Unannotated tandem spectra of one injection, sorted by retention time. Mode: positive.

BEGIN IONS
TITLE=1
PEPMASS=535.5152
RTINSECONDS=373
104.107 100
105.107 100
278.067 100
END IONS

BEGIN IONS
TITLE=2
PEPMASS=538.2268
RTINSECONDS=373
86.097 3
104.106 25
105.107 15
221.018 22
222.026 8
279.221 1
280.092 97
281.098 100
END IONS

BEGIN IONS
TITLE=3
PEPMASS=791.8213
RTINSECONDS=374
534.175 50
535.163 50
662.714 50
662.736 100
663.206 100
663.257 100
663.297 50
END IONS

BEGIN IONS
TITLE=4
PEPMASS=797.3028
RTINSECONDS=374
104.107 29
280.104 29
281.093 29
537.174 38
537.200 47
538.171 47
538.194 88
539.185 66
539.208 100
540.184 100
END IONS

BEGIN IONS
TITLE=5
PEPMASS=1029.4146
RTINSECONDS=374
258.119 4
515.211 100
772.332 54
807.188 4
807.236 4
1026.195 4
END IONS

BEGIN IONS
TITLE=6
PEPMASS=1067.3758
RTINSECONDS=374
553.155 14
553.172 7
553.208 3
772.300 7
810.273 100
810.345 17
1029.407 7
END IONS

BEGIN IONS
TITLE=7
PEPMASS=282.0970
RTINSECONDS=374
71.074 11
86.100 23
88.102 11
104.107 77
105.107 11
106.104 11
106.115 28
222.011 11
222.030 11
223.019 100
END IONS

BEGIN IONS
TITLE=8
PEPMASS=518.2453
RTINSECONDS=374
86.089 6
87.100 6
104.106 35
105.110 68
106.102 6
221.003 6
258.106 79
259.102 76
260.119 100
261.115 76
END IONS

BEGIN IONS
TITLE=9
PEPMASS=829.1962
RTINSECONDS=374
104.100 3
280.071 6
280.081 10
361.216 3
537.177 6
537.223 6
564.139 3
572.087 16
572.100 10
829.194 100
END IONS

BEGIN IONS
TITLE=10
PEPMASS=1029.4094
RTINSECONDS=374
258.117 6
513.601 4
515.208 79
769.885 2
772.113 2
772.136 2
772.343 68
794.292 4
794.320 2
1029.421 100
END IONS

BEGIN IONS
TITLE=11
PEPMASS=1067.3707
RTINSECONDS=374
296.078 3
515.198 3
553.139 3
553.165 6
553.182 3
807.763 3
810.193 5
810.293 73
1029.457 3
1067.366 100
END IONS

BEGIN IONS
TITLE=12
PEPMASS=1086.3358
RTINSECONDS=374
104.109 2
537.197 5
553.169 2
794.288 5
810.277 2
829.125 2
829.226 26
1067.370 5
1082.916 2
1086.323 100
END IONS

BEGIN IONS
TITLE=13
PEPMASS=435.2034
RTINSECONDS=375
84.040 50
87.053 25
126.060 100
127.092 25
138.045 25
152.066 25
186.126 75
198.079 50
215.089 50
232.124 50
END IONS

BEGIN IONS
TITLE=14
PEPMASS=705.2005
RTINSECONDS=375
104.100 17
258.099 17
280.090 100
374.957 17
448.089 50
448.136 83
537.181 50
537.200 17
537.233 33
705.200 50
END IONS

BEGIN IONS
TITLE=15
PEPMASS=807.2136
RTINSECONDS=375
104.107 12
258.110 12
280.074 12
280.090 18
280.109 12
537.164 18
537.187 24
550.112 30
763.240 24
807.208 100
END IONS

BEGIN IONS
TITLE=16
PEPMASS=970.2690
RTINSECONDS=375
104.100 10
515.204 10
537.174 20
713.125 20
713.148 20
713.200 40
713.227 20
794.277 20
970.259 100
END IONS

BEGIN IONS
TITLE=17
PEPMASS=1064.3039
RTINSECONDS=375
537.181 3
537.213 7
550.093 3
763.232 3
794.292 7
794.344 7
802.249 7
807.216 23
807.244 13
1064.320 100
END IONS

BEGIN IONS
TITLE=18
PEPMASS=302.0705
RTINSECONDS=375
84.046 16
104.101 8
168.961 16
168.968 8
198.980 100
END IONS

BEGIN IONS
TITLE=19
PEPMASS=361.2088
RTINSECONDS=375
60.081 3
104.107 100
END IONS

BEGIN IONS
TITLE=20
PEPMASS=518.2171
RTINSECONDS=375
86.090 5
104.103 39
105.110 16
106.113 5
258.101 100
259.114 22
260.115 22
261.115 16
515.208 11
518.217 11
END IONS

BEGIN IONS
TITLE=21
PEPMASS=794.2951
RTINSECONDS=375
104.107 4
280.093 11
361.205 2
537.191 86
794.293 100
END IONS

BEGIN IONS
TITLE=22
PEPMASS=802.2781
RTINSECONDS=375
280.088 15
296.064 10
296.081 10
537.201 100
545.151 10
545.167 20
553.172 15
553.212 10
697.337 15
794.297 100
END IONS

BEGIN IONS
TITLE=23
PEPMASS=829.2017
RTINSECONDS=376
104.103 6
280.090 8
537.201 8
539.186 3
545.151 3
564.139 6
572.084 8
572.121 11
829.199 100
END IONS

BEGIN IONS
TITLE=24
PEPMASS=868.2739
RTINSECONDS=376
104.111 4
280.076 9
280.102 9
296.059 4
361.192 4
537.194 13
537.223 18
611.167 22
611.201 18
868.280 100
END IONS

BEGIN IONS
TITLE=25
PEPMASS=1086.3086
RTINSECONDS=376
829.142 20
829.170 40
829.199 100
829.223 100
868.305 40
868.330 20
END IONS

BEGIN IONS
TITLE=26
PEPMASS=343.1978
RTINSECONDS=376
56.051 2
71.074 11
86.097 100
104.106 2
END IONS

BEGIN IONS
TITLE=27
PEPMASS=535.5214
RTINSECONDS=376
104.106 100
221.003 100
278.095 100
280.083 100
280.097 100
END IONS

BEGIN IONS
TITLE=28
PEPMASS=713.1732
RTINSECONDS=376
104.106 19
272.121 10
280.086 48
280.107 19
361.200 10
456.060 38
456.117 29
537.181 19
537.210 29
713.178 100
END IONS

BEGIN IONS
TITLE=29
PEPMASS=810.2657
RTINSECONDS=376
104.106 4
236.988 2
296.061 51
361.197 4
361.221 3
553.172 100
810.266 39
END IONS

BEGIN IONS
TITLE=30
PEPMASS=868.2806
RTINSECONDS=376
104.113 8
280.088 12
280.102 8
361.205 8
537.194 12
537.220 12
553.139 8
611.135 12
611.198 12
868.293 100
END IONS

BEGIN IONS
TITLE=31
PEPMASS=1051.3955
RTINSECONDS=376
280.093 1
529.241 1
537.194 3
537.204 2
791.800 1
794.305 54
868.235 1
1048.104 1
1048.185 1
1051.400 100
END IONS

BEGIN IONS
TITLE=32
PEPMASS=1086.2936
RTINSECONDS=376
537.184 2
794.297 7
794.341 5
829.154 5
829.170 11
829.207 14
1051.354 7
1051.395 9
1051.445 7
1086.310 100
END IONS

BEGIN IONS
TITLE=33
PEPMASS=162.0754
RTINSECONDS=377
55.059 50
57.039 50
60.075 50
84.044 50
85.025 50
102.097 100
103.032 50
103.042 50
END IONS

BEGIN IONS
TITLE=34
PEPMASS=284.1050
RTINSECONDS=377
70.063 17
71.073 17
86.099 100
100.024 17
101.037 29
104.103 23
124.997 63
166.060 94
207.032 29
266.107 48
END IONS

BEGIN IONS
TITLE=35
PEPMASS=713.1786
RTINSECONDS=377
104.106 50
104.111 50
221.007 25
280.071 25
280.095 100
297.046 25
361.208 50
456.066 75
537.167 50
537.203 50
END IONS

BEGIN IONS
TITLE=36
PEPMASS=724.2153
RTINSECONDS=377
104.098 13
104.106 25
280.074 96
280.090 63
361.192 13
467.113 100
537.177 70
537.233 38
545.150 13
545.183 13
END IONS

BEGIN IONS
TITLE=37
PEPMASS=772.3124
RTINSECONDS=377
104.109 7
258.101 32
280.085 4
513.592 4
515.086 7
515.118 4
515.144 4
515.211 100
537.203 11
537.236 4
END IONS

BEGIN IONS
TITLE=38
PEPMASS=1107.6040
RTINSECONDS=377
1086.304 2
1104.222 3
1107.610 100
END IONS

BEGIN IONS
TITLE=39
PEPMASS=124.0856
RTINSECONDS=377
42.031 50
42.038 100
43.033 50
56.051 50
81.038 50
82.998 50
83.059 100
97.082 50
END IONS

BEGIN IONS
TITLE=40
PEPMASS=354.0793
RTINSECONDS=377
132.987 67
203.048 100
END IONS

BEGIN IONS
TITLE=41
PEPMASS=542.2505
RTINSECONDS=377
104.107 44
105.113 9
258.110 100
280.102 18
284.100 9
293.010 9
294.026 9
END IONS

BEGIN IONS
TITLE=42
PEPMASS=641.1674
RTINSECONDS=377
86.099 5
104.104 24
280.109 19
324.991 24
384.073 100
469.153 9
486.089 14
486.129 14
545.173 27
545.190 33
END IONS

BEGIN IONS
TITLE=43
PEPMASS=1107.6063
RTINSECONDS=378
1104.190 1
1107.592 100
END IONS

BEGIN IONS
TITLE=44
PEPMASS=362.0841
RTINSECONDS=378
86.099 30
104.108 100
105.110 37
221.018 37
266.086 14
266.992 18
280.095 14
284.998 24
344.078 23
362.081 14
END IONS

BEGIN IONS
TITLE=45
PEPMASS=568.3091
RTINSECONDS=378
70.062 25
104.106 50
141.106 25
280.092 25
296.071 25
400.222 50
400.231 50
422.225 75
422.251 50
568.308 100
END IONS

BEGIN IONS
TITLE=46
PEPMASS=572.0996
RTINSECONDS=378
104.108 16
104.114 8
221.015 8
280.085 100
307.032 4
END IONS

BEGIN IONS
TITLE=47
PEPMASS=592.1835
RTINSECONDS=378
104.104 27
221.015 27
258.101 45
258.117 27
280.088 100
280.109 36
281.090 9
297.041 9
431.104 9
END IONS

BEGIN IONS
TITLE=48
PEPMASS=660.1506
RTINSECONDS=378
258.090 25
258.119 50
280.085 75
403.064 75
491.065 100
491.089 50
505.076 75
505.105 50
505.124 75
660.159 50
END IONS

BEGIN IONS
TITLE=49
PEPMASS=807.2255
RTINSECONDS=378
104.108 8
280.090 24
361.194 8
515.207 8
537.177 32
537.206 24
545.163 8
550.086 8
550.115 41
807.223 100
END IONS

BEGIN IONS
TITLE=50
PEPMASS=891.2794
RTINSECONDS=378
104.103 8
104.113 8
280.073 4
280.090 8
296.051 4
537.167 8
537.213 8
634.150 8
634.174 8
891.278 100
END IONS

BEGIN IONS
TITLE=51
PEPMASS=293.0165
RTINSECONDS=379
84.039 25
85.048 25
86.041 25
112.109 25
116.066 25
120.001 75
130.043 25
159.044 50
203.036 100
205.978 100
END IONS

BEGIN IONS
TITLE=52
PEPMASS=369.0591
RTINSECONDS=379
136.064 11
142.980 11
152.986 11
167.979 21
167.985 11
170.003 100
204.040 21
264.052 21
279.061 21
325.062 21
END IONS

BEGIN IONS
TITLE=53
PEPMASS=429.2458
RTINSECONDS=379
70.066 29
116.070 29
116.075 14
130.048 29
183.137 14
251.114 29
255.132 14
314.179 29
342.149 29
429.242 100
END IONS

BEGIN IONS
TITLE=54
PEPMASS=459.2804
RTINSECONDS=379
84.075 33
130.086 67
189.161 100
219.017 33
277.156 33
279.044 33
282.092 33
377.060 33
END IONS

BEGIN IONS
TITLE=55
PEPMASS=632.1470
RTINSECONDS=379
177.031 9
217.076 9
235.012 9
258.110 14
280.083 18
298.047 48
375.204 14
473.108 63
473.130 100
632.138 14
END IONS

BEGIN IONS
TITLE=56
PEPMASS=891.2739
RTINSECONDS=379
280.106 100
537.200 100
634.203 100
END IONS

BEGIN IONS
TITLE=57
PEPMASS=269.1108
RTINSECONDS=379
123.055 100
END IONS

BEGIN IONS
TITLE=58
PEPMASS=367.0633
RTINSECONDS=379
83.062 4
150.974 6
165.987 6
168.005 100
178.981 6
250.054 6
260.037 6
277.060 6
277.074 6
277.090 6
END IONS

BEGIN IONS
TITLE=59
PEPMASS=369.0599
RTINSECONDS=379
59.056 4
112.083 4
152.975 9
167.989 13
170.000 100
198.012 9
235.019 9
252.060 9
264.057 9
296.049 9
END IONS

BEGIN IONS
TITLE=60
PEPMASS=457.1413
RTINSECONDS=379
86.089 3
86.102 3
104.106 51
164.022 3
198.970 14
198.992 5
200.044 14
221.013 52
280.092 100
457.135 5
END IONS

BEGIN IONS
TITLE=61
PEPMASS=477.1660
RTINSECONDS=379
86.095 8
104.107 38
221.020 50
280.095 100
283.066 4
END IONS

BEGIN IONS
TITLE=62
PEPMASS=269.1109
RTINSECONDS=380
123.050 50
140.060 50
152.019 100
153.020 50
170.040 100
224.093 50
233.086 50
269.114 50
END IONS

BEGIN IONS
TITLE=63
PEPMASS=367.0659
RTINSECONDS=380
138.976 4
140.993 4
150.978 7
165.995 9
168.007 100
233.028 6
235.047 4
250.058 8
262.049 7
277.069 15
END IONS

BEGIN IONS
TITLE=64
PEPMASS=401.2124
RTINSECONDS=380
70.063 28
102.053 28
112.081 28
116.064 42
130.046 42
140.078 42
255.139 28
258.162 28
286.155 57
304.172 100
END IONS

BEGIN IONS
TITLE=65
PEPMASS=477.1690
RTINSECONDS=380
86.092 3
104.109 32
130.099 3
198.972 3
220.064 3
221.016 26
280.095 100
288.055 3
401.210 3
END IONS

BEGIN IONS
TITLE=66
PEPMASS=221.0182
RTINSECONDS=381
40.958 100
81.068 50
END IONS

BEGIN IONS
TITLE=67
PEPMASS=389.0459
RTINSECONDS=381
168.010 6
187.970 14
189.985 24
208.003 5
217.990 5
233.983 36
235.989 100
251.005 16
345.040 6
389.048 39
END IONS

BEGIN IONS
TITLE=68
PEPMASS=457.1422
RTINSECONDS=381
86.097 6
104.104 57
198.976 17
200.031 16
221.015 53
258.112 2
279.234 5
280.090 100
302.080 3
457.141 3
END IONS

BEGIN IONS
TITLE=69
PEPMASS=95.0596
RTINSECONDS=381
68.047 100
END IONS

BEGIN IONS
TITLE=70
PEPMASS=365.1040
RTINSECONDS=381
188.046 75
200.047 100
203.058 100
203.070 50
221.020 75
245.070 50
275.061 50
275.075 100
320.120 75
347.102 75
END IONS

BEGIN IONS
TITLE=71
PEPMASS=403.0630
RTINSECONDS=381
189.993 13
204.008 13
233.975 33
236.000 52
247.987 42
250.011 100
251.001 21
251.010 23
359.077 17
403.058 83
END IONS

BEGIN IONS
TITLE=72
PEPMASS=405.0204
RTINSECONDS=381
156.074 11
189.964 11
203.980 17
235.972 22
237.996 28
249.940 17
250.002 22
251.966 100
252.010 28
405.021 62
END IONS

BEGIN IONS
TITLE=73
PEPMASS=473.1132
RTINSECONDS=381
104.106 51
172.001 8
185.080 8
216.005 8
216.026 8
221.005 22
236.992 30
280.078 15
280.085 38
296.066 100
END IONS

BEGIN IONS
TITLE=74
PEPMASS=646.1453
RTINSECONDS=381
70.066 7
104.108 14
169.134 7
197.128 7
280.083 17
387.987 17
389.034 22
491.077 100
548.278 10
646.138 18
END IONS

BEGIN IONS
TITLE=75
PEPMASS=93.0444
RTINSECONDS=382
66.037 50
93.045 100
END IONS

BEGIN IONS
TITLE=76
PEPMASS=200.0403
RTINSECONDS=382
72.077 20
81.033 40
81.045 60
98.973 40
109.040 20
110.069 20
129.093 20
129.104 40
133.066 20
137.081 100
END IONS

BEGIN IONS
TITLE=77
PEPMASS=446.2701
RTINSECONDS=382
186.118 5
211.126 12
219.143 9
228.150 12
246.147 5
292.164 5
333.181 21
358.199 7
428.264 7
446.276 100
END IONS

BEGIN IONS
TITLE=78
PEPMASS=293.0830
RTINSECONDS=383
72.082 50
205.978 100
END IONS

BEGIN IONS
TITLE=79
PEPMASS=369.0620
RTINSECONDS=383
152.972 8
167.994 13
168.005 6
168.986 4
170.000 100
235.027 6
252.057 8
262.044 6
264.057 8
279.058 6
END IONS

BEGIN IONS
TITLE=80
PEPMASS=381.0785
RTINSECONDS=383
168.007 52
180.017 15
182.023 100
192.995 8
203.078 8
264.073 15
274.048 15
276.078 23
291.087 15
381.074 15
END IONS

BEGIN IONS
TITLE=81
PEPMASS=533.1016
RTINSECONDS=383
104.108 38
221.015 14
236.989 29
237.002 14
260.024 3
275.994 3
280.083 55
296.059 100
298.142 3
533.107 7
END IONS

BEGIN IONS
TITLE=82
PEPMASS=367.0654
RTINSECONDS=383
138.972 5
138.982 5
150.978 9
165.987 13
168.007 100
250.056 12
262.062 7
277.064 7
321.051 10
323.078 8
END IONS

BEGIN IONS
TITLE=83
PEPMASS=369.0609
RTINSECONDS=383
97.024 4
152.973 6
167.990 8
169.998 100
252.051 13
262.031 8
264.061 14
279.063 8
323.061 6
325.064 6
END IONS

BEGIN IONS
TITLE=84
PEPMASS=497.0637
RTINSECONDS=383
167.978 10
185.982 3
185.995 2
198.972 24
216.983 2
242.022 4
259.218 2
260.028 100
436.005 7
497.065 23
END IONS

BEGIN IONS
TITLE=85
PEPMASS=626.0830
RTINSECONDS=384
167.985 3
280.095 13
387.824 6
389.048 70
409.966 100
410.014 6
471.011 58
497.077 10
565.010 6
565.040 13
END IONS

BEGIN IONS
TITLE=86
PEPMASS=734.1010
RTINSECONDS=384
167.978 1
198.970 1
260.028 4
435.987 1
436.014 1
436.052 1
497.074 22
673.035 2
673.060 2
734.100 100
END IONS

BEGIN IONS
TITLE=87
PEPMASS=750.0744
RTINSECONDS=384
260.026 2
276.006 13
435.999 2
497.068 20
513.028 37
689.019 3
689.045 2
734.077 3
747.732 2
750.078 100
END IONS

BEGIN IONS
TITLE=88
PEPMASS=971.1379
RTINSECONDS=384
497.043 1
497.068 1
734.096 4
910.099 1
968.124 1
971.139 100
END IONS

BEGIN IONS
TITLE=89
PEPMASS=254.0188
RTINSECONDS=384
161.962 100
END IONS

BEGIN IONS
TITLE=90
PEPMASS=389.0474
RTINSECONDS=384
168.007 6
187.967 19
189.987 18
207.997 6
217.993 6
233.979 41
234.982 6
235.991 100
252.100 12
345.056 12
END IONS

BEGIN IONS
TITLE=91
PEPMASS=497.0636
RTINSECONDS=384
167.981 9
185.991 2
198.970 29
216.987 2
242.017 2
260.026 100
361.991 2
369.172 2
436.002 9
497.062 19
END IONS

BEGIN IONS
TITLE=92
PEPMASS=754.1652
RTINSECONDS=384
104.107 12
221.005 3
221.022 3
280.090 60
497.059 7
517.136 25
525.091 3
693.149 3
750.036 3
754.167 100
END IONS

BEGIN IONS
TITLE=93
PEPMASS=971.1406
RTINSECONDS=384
497.052 1
734.100 3
968.085 1
971.135 100
END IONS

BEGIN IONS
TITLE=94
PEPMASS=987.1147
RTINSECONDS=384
513.063 1
734.111 4
750.097 3
926.036 1
926.083 1
971.117 2
983.990 1
984.039 1
987.109 100
END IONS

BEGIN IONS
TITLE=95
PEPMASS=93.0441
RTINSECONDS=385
66.038 100
93.042 67
END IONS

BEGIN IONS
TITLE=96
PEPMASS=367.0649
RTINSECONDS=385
141.001 3
150.978 5
165.987 9
166.992 3
168.007 100
196.007 3
250.055 6
262.067 8
277.062 5
323.073 5
END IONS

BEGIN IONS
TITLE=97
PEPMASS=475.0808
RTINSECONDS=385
84.076 2
84.084 2
129.104 3
167.974 12
185.985 4
185.997 2
198.975 24
216.069 2
242.006 2
260.028 100
END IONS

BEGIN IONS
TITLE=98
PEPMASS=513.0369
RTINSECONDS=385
167.967 3
167.979 3
183.948 3
198.960 3
198.975 8
214.953 19
257.988 3
260.026 23
275.129 3
275.996 100
END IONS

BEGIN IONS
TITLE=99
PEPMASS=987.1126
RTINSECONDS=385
734.122 5
734.160 2
750.077 3
965.131 1
984.003 1
984.051 1
984.069 1
987.113 100
END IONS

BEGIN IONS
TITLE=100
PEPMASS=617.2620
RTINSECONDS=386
86.092 1
235.113 1
238.037 1
238.076 1
260.010 1
471.185 2
471.230 2
504.173 4
615.334 2
617.264 100
END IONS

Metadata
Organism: Homo sapiens
Mass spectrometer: ABI Sciex 6600 TripleTOF
Material: Cultured cells
Strain: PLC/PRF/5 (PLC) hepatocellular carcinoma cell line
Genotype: wild type
This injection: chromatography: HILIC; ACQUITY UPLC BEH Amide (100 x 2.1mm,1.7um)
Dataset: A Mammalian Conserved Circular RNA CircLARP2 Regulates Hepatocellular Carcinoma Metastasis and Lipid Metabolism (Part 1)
